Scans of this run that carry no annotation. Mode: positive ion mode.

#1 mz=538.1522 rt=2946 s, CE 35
m [5-25%]: 257.142, 269.219, 282.131, 296.190, 325.959, 335.705, 364.241, 377.098, 387.396, 395.096, 396.258, 407.254, 443.439, 456.083, 459.776, 469.917, 481.130, 492.516, 501.479, 510.421, 514.853, 522.268, 529.984
s [25-60%]: 283.071, 502.218, 519.350, 520.512
vs [>60%]: 521.352

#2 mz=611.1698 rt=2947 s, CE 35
w [<5%]: 237.299, 349.178, 355.304, 435.169, 577.667, 592.359, 593.271
m [5-25%]: 195.168, 196.174, 236.175, 365.329, 366.245, 368.273, 369.264, 399.298, 436.216, 437.270, 450.193, 579.438
s [25-60%]: 397.330, 448.271, 578.302
vs [>60%]: 398.306, 449.245

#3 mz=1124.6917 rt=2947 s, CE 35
w [<5%]: 864.527, 994.598, 1038.642, 1096.600
m [5-25%]: 995.601, 1067.677, 1105.656, 1106.656
s [25-60%]: 1065.572
vs [>60%]: 1066.613

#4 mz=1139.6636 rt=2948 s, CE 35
w [<5%]: 1010.520, 1053.561, 1111.584, 1122.763
m [5-25%]: 1082.579
s [25-60%]: 1121.580
vs [>60%]: 1081.621

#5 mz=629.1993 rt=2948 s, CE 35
m [5-25%]: 265.308, 315.222, 322.708, 352.341, 355.160, 356.006, 372.072, 389.474, 400.230, 425.199, 427.301, 443.051, 445.762, 483.338, 560.820, 569.375, 570.574, 583.073, 591.249
s [25-60%]: 371.404, 415.252, 416.747, 592.293, 593.412, 597.228, 598.084
vs [>60%]: 610.403, 611.299

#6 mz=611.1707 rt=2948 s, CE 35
w [<5%]: 174.147, 225.271, 236.126, 349.198, 367.352, 435.435, 438.170, 592.262
m [5-25%]: 195.061, 196.133, 237.232, 365.198, 366.316, 368.376, 369.297, 399.315, 436.289, 437.188, 450.221, 579.305, 593.173
s [25-60%]: 397.274, 448.235, 578.253
vs [>60%]: 398.284, 449.222

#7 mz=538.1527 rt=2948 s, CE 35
m [5-25%]: 196.765, 281.145, 283.125, 326.107, 327.341, 364.248, 365.288, 383.449, 385.223, 394.227, 417.492, 424.063, 457.226, 469.923, 472.381, 474.742, 480.295, 481.180, 491.452, 502.071, 503.148, 507.164, 510.311, 519.243, 528.328
s [25-60%]: 520.280, 529.506
vs [>60%]: 521.175

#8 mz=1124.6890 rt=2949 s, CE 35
w [<5%]: 994.563, 1038.578, 1096.657
m [5-25%]: 995.625, 1067.715, 1105.696, 1106.671
s [25-60%]: 1065.641
vs [>60%]: 1066.625

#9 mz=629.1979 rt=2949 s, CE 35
m [5-25%]: 207.919, 223.165, 355.952, 376.674, 415.377, 416.385, 436.530, 445.722, 450.534, 459.398, 460.338, 469.446, 479.244, 540.933, 583.437, 592.362, 593.273, 594.192, 596.375, 597.250, 598.343, 607.531, 612.326, 613.023
s [25-60%]: 370.867, 371.870
vs [>60%]: 610.373, 611.457

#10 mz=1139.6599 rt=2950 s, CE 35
w [<5%]: 1010.604, 1053.502, 1111.676, 1122.620
m [5-25%]: 1082.719
s [25-60%]: 1121.571
vs [>60%]: 1081.587

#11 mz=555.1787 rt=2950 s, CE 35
m [5-25%]: 393.105, 412.451, 421.235, 446.794, 452.212, 461.274, 467.522, 499.782, 509.093, 510.400, 519.785, 522.978, 535.148, 539.220, 541.437
s [25-60%]: 407.174, 427.127, 457.693, 511.669, 520.795, 525.205, 532.957, 536.313
vs [>60%]: 534.527, 537.274, 538.288, 542.788, 548.568

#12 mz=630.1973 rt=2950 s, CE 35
m [5-25%]: 223.157, 225.052, 340.839, 357.162, 371.430, 372.119, 373.112, 391.453, 402.353, 436.084, 446.924, 462.459, 501.567, 505.969, 530.114, 556.312, 568.356, 570.366, 571.520, 572.457, 582.254, 586.450, 591.400, 594.658, 598.343
s [25-60%]: 437.082
vs [>60%]: 611.478, 612.409

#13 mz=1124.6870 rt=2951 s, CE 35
w [<5%]: 864.505, 994.643, 1038.687, 1096.700
m [5-25%]: 995.636, 1067.633, 1105.670
s [25-60%]: 1065.648, 1106.650
vs [>60%]: 1066.628

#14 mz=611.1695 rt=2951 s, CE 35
w [<5%]: 174.055, 196.045, 367.290, 370.373, 381.241, 434.356, 435.396, 438.158, 561.385, 592.191, 593.219
m [5-25%]: 195.070, 236.247, 365.263, 366.255, 368.230, 369.236, 399.255, 436.247, 437.174, 450.274, 579.323
s [25-60%]: 397.246, 448.250, 578.236
vs [>60%]: 398.304, 449.250

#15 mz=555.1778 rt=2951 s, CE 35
m [5-25%]: 405.427, 407.289, 426.655, 457.826, 466.898, 482.178, 489.335, 490.215, 491.377, 508.840, 520.049, 521.825, 523.111, 529.013, 530.762, 533.446, 534.811, 540.382, 549.133
s [25-60%]: 451.978, 474.408, 526.658, 536.451, 537.378, 538.324, 539.475, 542.813
vs [>60%]: 548.437

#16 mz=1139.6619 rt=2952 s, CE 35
w [<5%]: 1010.577, 1011.585, 1053.592, 1054.615, 1111.706, 1112.621
m [5-25%]: 1083.587
s [25-60%]: 1121.574, 1122.636
vs [>60%]: 1081.612, 1082.595

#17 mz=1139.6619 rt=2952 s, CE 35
w [<5%]: 1010.549, 1053.666, 1111.544, 1122.664
m [5-25%]: 1082.621
s [25-60%]: 1121.602
vs [>60%]: 1081.573

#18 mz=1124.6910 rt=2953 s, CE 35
w [<5%]: 863.682, 994.577, 1037.581, 1038.642, 1095.577, 1096.717
m [5-25%]: 995.594, 1067.628, 1105.643
s [25-60%]: 1106.648
vs [>60%]: 1065.646, 1066.628

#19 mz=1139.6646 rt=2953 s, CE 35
w [<5%]: 1010.648, 1053.641, 1111.636, 1122.600
m [5-25%]: 1082.656
s [25-60%]: 1121.614
vs [>60%]: 1081.601

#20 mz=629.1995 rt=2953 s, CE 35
m [5-25%]: 222.975, 325.183, 340.195, 355.156, 364.288, 401.214, 402.890, 416.357, 417.354, 477.382, 488.486, 498.438, 509.023, 537.274, 539.027, 565.518, 596.616, 601.796
s [25-60%]: 267.116, 356.019, 370.816, 371.930, 415.339, 445.986, 593.723, 597.419
vs [>60%]: 610.347, 611.554

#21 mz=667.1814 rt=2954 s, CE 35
m [5-25%]: 267.245, 324.741, 337.342, 338.200, 354.943, 408.288, 444.511, 485.032, 518.213, 519.217, 553.198, 554.154, 577.062, 630.651, 631.424, 632.317, 633.255, 635.178
s [25-60%]: 517.177, 579.380, 609.306, 621.060, 651.246
vs [>60%]: 341.151, 429.091, 610.363, 648.396, 649.453

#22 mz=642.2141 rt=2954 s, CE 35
w [<5%]: 284.932, 362.128, 388.668, 444.258, 466.251, 581.143, 595.230, 608.734, 609.424, 610.312
m [5-25%]: 207.105, 223.093, 281.141, 297.006, 341.084, 397.297, 430.269, 448.179, 592.550, 613.271, 614.340, 624.429
s [25-60%]: 267.172, 429.215, 444.901, 623.300
vs [>60%]: 355.043, 370.980

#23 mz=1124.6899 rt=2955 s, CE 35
w [<5%]: 864.603, 994.681, 1038.643, 1096.572
m [5-25%]: 995.628, 1067.604, 1105.794
s [25-60%]: 1065.681, 1106.718
vs [>60%]: 1066.650

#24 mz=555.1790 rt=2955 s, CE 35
m [5-25%]: 407.260, 426.354, 458.510, 461.676, 463.413, 474.765, 493.119, 518.466, 531.255, 535.658, 539.322, 547.478
s [25-60%]: 427.470, 467.346, 481.384, 482.721, 489.926, 490.733, 505.451, 520.454, 527.004, 534.179, 534.829, 548.549
vs [>60%]: 536.359, 537.399, 538.237, 542.855

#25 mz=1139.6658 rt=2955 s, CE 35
w [<5%]: 1010.526, 1053.627, 1111.517, 1122.619
m [5-25%]: 1082.607
s [25-60%]: 1121.582
vs [>60%]: 1081.593

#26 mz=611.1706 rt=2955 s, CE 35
w [<5%]: 224.264, 337.388, 367.221, 368.099, 381.112, 414.296, 435.326, 438.033, 592.305
m [5-25%]: 195.084, 196.113, 236.179, 237.080, 365.164, 366.184, 369.175, 399.336, 436.440, 437.216, 450.251, 579.389, 593.396
s [25-60%]: 397.252, 448.182, 578.265
vs [>60%]: 398.273, 449.255

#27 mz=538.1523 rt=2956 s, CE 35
m [5-25%]: 251.829, 269.041, 281.224, 282.106, 284.217, 297.121, 326.257, 362.089, 439.534, 461.130, 469.860, 478.163, 492.261, 494.975, 496.222, 501.905, 507.239, 509.272, 514.784, 516.471, 523.190, 530.698
s [25-60%]: 283.051, 520.322, 522.454, 529.883
vs [>60%]: 519.355, 521.316

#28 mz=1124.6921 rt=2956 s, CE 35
w [<5%]: 864.518, 994.574, 1038.722, 1095.918, 1096.645, 1107.803
m [5-25%]: 995.594, 1067.570, 1105.798, 1106.660
s [25-60%]: 1065.801
vs [>60%]: 1066.623

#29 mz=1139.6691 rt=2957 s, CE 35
w [<5%]: 1010.654, 1053.637, 1111.579, 1122.599
m [5-25%]: 1082.619
s [25-60%]: 1121.620
vs [>60%]: 1081.597

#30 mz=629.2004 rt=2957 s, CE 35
m [5-25%]: 223.140, 267.296, 268.197, 356.038, 371.892, 415.023, 416.198, 430.138, 445.964, 463.697, 475.188, 495.578, 497.428, 562.260, 569.453, 587.368, 594.051, 613.062
s [25-60%]: 370.870, 429.005, 445.003, 488.395, 539.107, 597.193, 601.497
vs [>60%]: 593.271, 610.349, 611.187

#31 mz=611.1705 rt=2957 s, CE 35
w [<5%]: 224.021, 237.150, 337.140, 338.213, 349.259, 367.292, 435.379, 438.269, 592.461, 593.293
m [5-25%]: 195.139, 196.211, 236.158, 365.246, 366.308, 368.204, 369.238, 399.216, 436.351, 437.255, 450.243, 579.213
s [25-60%]: 397.260, 448.162, 578.264
vs [>60%]: 398.226, 449.177

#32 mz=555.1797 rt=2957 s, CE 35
m [5-25%]: 379.363, 407.229, 426.841, 457.402, 458.217, 461.887, 467.325, 482.091, 483.186, 489.803, 497.384, 499.431, 508.730, 510.527, 511.389, 512.237, 523.274, 527.301, 534.123, 534.875, 537.345, 539.496, 544.120, 549.095
s [25-60%]: 536.278, 548.361
vs [>60%]: 538.228, 542.838

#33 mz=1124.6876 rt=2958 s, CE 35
w [<5%]: 994.563, 1038.618, 1062.707, 1095.677, 1096.706, 1107.672
m [5-25%]: 995.550, 1067.698, 1105.715, 1106.624
s [25-60%]: 1065.626
vs [>60%]: 1066.622

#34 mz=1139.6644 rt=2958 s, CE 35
w [<5%]: 1053.641, 1111.562, 1122.750
m [5-25%]: 1010.605, 1082.589
s [25-60%]: 1121.645
vs [>60%]: 1081.605

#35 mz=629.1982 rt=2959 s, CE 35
m [5-25%]: 223.016, 267.197, 278.204, 291.292, 317.192, 354.923, 357.158, 371.355, 390.292, 416.241, 430.030, 445.773, 457.500, 494.443, 498.569, 592.350, 593.530, 598.459, 600.357, 612.195
s [25-60%]: 355.982, 372.096, 415.155, 571.524, 596.643, 597.330
vs [>60%]: 610.397, 611.377

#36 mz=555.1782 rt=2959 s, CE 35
m [5-25%]: 333.923, 407.299, 445.952, 452.114, 453.156, 469.348, 475.011, 481.990, 494.599, 499.381, 509.273, 516.177, 519.823, 520.541, 523.594, 524.924, 528.543, 530.186, 530.985, 531.981, 536.344, 540.411
s [25-60%]: 533.350, 534.442, 537.408, 538.437
vs [>60%]: 542.821, 548.529

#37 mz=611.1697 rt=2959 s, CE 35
w [<5%]: 237.250, 349.203, 365.347, 367.362, 435.259, 438.199, 561.438, 592.514, 593.371
m [5-25%]: 195.002, 196.150, 236.159, 366.207, 368.264, 369.234, 399.240, 436.223, 437.096, 450.250, 579.195
s [25-60%]: 397.225, 448.184, 578.142
vs [>60%]: 398.274, 449.199

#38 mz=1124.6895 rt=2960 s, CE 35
w [<5%]: 863.487, 1037.626, 1038.604, 1095.618, 1096.688, 1107.821
m [5-25%]: 994.556, 995.593, 1067.680, 1105.631, 1106.622
vs [>60%]: 1065.594, 1066.621

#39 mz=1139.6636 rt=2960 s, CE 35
w [<5%]: 1010.528, 1111.542, 1122.749
m [5-25%]: 1082.580
s [25-60%]: 1121.596
vs [>60%]: 1081.591

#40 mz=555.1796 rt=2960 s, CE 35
m [5-25%]: 240.262, 326.269, 392.744, 437.035, 447.011, 469.393, 482.051, 490.667, 519.124, 519.955, 520.735, 521.346, 523.357, 528.713, 530.023, 531.678, 532.759, 539.355, 543.431
s [25-60%]: 426.932, 452.422, 457.050, 534.597, 536.322, 537.385, 542.687
vs [>60%]: 538.361, 548.544

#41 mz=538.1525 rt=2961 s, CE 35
m [5-25%]: 195.251, 261.205, 268.967, 296.155, 300.203, 326.302, 336.051, 365.337, 411.159, 439.065, 469.962, 478.302, 481.858, 487.785, 490.156, 502.044, 506.244, 509.453, 522.508
s [25-60%]: 281.240, 282.319, 283.209, 492.224, 510.368
vs [>60%]: 519.294, 520.587, 521.433, 529.697

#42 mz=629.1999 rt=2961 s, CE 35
m [5-25%]: 223.080, 268.207, 283.329, 355.179, 356.167, 369.437, 372.083, 388.405, 404.257, 415.115, 416.376, 417.335, 429.669, 437.235, 445.928, 480.372, 487.483, 538.849, 540.519, 545.529, 553.389, 591.424, 612.190
s [25-60%]: 593.622, 596.378, 597.325
vs [>60%]: 610.437, 611.451

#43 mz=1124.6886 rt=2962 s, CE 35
w [<5%]: 994.611, 1038.691, 1067.748, 1096.583
m [5-25%]: 995.575, 1105.580
s [25-60%]: 1065.718, 1106.610
vs [>60%]: 1066.649

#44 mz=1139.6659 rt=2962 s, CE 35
w [<5%]: 1010.528, 1053.582, 1111.589, 1122.721
m [5-25%]: 1082.656
s [25-60%]: 1121.632
vs [>60%]: 1081.579

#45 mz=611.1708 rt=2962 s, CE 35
w [<5%]: 225.210, 237.110, 337.239, 367.147, 435.340, 561.241, 593.334
m [5-25%]: 195.069, 196.137, 236.061, 365.311, 366.237, 368.249, 369.134, 399.202, 436.269, 437.186, 450.267, 579.292, 592.226
s [25-60%]: 397.184, 448.263, 578.291
vs [>60%]: 398.216, 449.223

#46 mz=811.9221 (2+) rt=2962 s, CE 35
w [<5%]: 308.118, 728.179, 794.357, 995.422, 1065.401, 1067.477, 1221.622, 1223.540
m [5-25%]: 666.189, 667.029, 680.895, 681.515, 722.799, 723.505, 788.333, 789.065, 793.602, 802.356, 1066.483, 1164.582, 1165.512, 1166.602, 1222.579
s [25-60%]: 680.253, 737.567
vs [>60%]: 736.846

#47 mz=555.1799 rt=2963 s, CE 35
m [5-25%]: 402.244, 407.328, 412.452, 418.789, 422.032, 426.451, 457.308, 458.337, 469.038, 473.051, 484.041, 491.408, 497.323, 505.652, 511.686, 521.170, 530.596, 534.058, 536.400, 539.402
s [25-60%]: 466.875, 474.874, 529.537, 534.943, 537.485, 538.382
vs [>60%]: 543.064, 548.618

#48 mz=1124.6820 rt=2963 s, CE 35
w [<5%]: 864.586, 994.840, 1037.682, 1038.600, 1096.748, 1107.659
m [5-25%]: 995.649, 1067.665, 1105.769
s [25-60%]: 1065.834, 1106.689
vs [>60%]: 1066.689

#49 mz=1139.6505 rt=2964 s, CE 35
w [<5%]: 1010.612, 1053.754, 1111.625, 1122.758
m [5-25%]: 1082.598
s [25-60%]: 1121.585
vs [>60%]: 1081.613

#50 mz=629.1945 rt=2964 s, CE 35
m [5-25%]: 223.131, 235.277, 267.132, 305.776, 330.406, 355.127, 356.003, 417.173, 445.169, 445.947, 456.067, 489.088, 517.502, 555.381, 566.666, 583.325, 587.438, 591.315, 592.440, 593.554, 598.213, 601.409
s [25-60%]: 370.995, 372.075, 415.292, 597.245
vs [>60%]: 610.346, 611.284

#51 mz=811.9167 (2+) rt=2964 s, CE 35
w [<5%]: 308.154, 667.040, 728.170, 794.542, 994.543, 995.467, 1065.480, 1221.600, 1223.535
m [5-25%]: 666.245, 679.996, 681.508, 723.028, 736.439, 737.948, 788.596, 793.679, 802.285, 1066.459, 1164.452, 1165.523, 1166.540, 1222.571
s [25-60%]: 680.605
vs [>60%]: 737.071

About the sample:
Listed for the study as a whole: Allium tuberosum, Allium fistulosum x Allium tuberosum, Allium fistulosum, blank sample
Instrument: LTQ-FT (Thermo Fisher Scientific)
Sample: tissue: leaf; cultivar: Nissatonegi; organism: Allium fistulosum
Project: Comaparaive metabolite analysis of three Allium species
